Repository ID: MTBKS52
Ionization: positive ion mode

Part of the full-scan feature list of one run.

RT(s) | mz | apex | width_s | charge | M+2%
249 | 618.081 | 8.0e1 | 4 | - | -
249 | 592.118 | 7.2e1 | 4 | 2 | -
249 | 1182.216 | 7.1e1 | 3 | - | -
250 | 566.867 | 5.7e1 | 3 | - | -
251 | 181.052 | 9.0e1 | 4 | - | -
252 | 141.964 | 7.3e1 | 5 | - | -
254 | 113.964 | 5.6e1 | 7 | - | -
256 | 598.611 | 7.7e1 | 3 | - | -
257 | 596.172 | 4.9e3 | 4 | 1 | 9
257 | 433.116 | 4.1e2 | 4 | 1 | -
257 | 1242.243 | 1.6e2 | 4 | 1 | 43
257 | 648.081 | 2.0e2 | 4 | - | -
257 | 649.090 | 1.9e2 | 4 | 1 | -
257 | 617.149 | 6.6e1 | 4 | 1 | -
260 | 480.226 | 4.9e2 | 3 | - | -
260 | 141.964 | 7.0e1 | 10 | - | -
261 | 158.965 | 6.0e1 | 28 | - | -
261 | 741.208 | 1.0e2 | 3 | - | -
263 | 757.201 | 5.1e3 | 3 | 1 | 12
263 | 565.159 | 2.9e2 | 3 | 1 | -
263 | 179.074 | 1.1e2 | 2 | - | -
263 | 197.085 | 6.2e1 | 3 | - | -
264 | 771.225 | 6.9e1 | 4 | - | -
265 | 626.185 | 4.2e3 | 3 | 1 | -
265 | 482.245 | 2.6e2 | 3 | 1 | 9
265 | 463.130 | 1.9e2 | 3 | - | -
265 | 678.092 | 1.7e2 | 4 | - | -
265 | 679.097 | 1.5e2 | 4 | 1 | -
265 | 1411.386 | 7.9e1 | 2 | - | -
265 | 787.212 | 2.9e3 | 3 | 1 | 16
267 | 480.228 | 4.5e2 | 3 | 1 | -
267 | 579.170 | 6.5e1 | 5 | 1 | -
268 | 468.237 | 6.0e1 | 2 | - | -
269 | 158.966 | 5.3e1 | 7 | - | -
270 | 482.243 | 2.1e2 | 3 | - | -
271 | 715.146 | 7.7e1 | 3 | - | -
271 | 683.148 | 1.1e3 | 3 | 1 | 10
271 | 653.141 | 1.1e2 | 3 | - | -
271 | 596.174 | 8.4e1 | 5 | - | -
273 | 433.119 | 5.8e2 | 4 | 1 | -
274 | 757.204 | 1.6e2 | 3 | - | -
275 | 787.211 | 9.9e1 | 3 | - | -
277 | 347.176 | 7.7e1 | 3 | - | -
278 | 340.083 | 6.4e1 | 3 | - | -
278 | 339.075 | 3.1e2 | 3 | - | -
279 | 323.137 | 1.2e2 | 5 | - | -
279 | 593.160 | 5.4e1 | 4 | - | -
279 | 503.195 | 6.8e2 | 2 | - | -
279 | 538.232 | 1.4e2 | 2 | 1 | -
279 | 520.196 | 9.3e1 | 3 | - | -
279 | 669.174 | 8.8e1 | 3 | 1 | -
279 | 468.240 | 5.3e1 | 3 | - | -
280 | 757.203 | 3.3e2 | 3 | - | -
280 | 787.220 | 1.3e2 | 4 | 1 | -
280 | 609.193 | 6.1e1 | 5 | - | -
281 | 147.046 | 2.6e2 | 3 | - | -
281 | 165.057 | 5.4e1 | 3 | - | -
283 | 463.127 | 5.5e2 | 3 | 1 | -
284 | 449.116 | 1.8e2 | 3 | 1 | -
285 | 339.082 | 1.4e2 | 3 | - | -
286 | 321.066 | 1.5e2 | 3 | - | -
289 | 113.967 | 6.5e1 | 28 | - | -
290 | 147.046 | 1.3e2 | 2 | 1 | -
291 | 801.223 | 7.9e3 | 2 | 1 | 12
291 | 855.150 | 6.6e1 | 3 | - | -
291 | 741.202 | 7.1e3 | 2 | 1 | 11
291 | 795.135 | 6.5e1 | 3 | - | -
292 | 493.138 | 7.6e2 | 3 | 1 | 7
292 | 331.083 | 6.7e2 | 3 | - | -
292 | 332.091 | 1.4e2 | 4 | - | -
292 | 772.221 | 5.0e3 | 3 | 1 | 8
292 | 1541.451 | 7.5e1 | 3 | - | -
292 | 826.150 | 5.9e1 | 4 | - | -
293 | 825.134 | 1.1e2 | 4 | - | -
293 | 824.123 | 1.0e2 | 4 | - | -
293 | 1594.346 | 5.9e1 | 4 | 1 | -
293 | 770.187 | 6.4e1 | 3 | - | -
294 | 655.193 | 4.6e2 | 3 | 1 | -
295 | 347.079 | 1.1e2 | 5 | - | -
295 | 301.079 | 8.4e1 | 3 | - | -
295 | 463.129 | 6.0e1 | 4 | - | -
297 | 207.074 | 5.4e1 | 3 | - | -
298 | 182.194 | 1.1e2 | 2 | - | -
298 | 595.175 | 5.4e1 | 16 | - | -
299 | 347.084 | 9.1e1 | 3 | - | -
300 | 594.276 | 6.0e1 | 9 | - | -
301 | 569.324 | 1.3e2 | 4 | 2 | -
301 | 158.963 | 6.0e1 | 4 | - | -
302 | 640.201 | 4.6e2 | 3 | 1 | -
302 | 209.159 | 7.0e1 | 3 | - | -
302 | 655.202 | 5.4e1 | 5 | - | -
303 | 609.186 | 1.3e2 | 3 | - | -
305 | 509.132 | 7.3e1 | 2 | - | -
305 | 577.160 | 5.2e2 | 3 | - | -
305 | 347.083 | 6.9e1 | 4 | - | -
306 | 578.171 | 1.2e2 | 3 | - | -
306 | 625.182 | 4.5e2 | 2 | 1 | -
307 | 741.209 | 9.7e2 | 3 | 1 | 13
309 | 801.228 | 1.7e2 | 3 | - | -
310 | 771.219 | 5.9e2 | 4 | 1 | 12
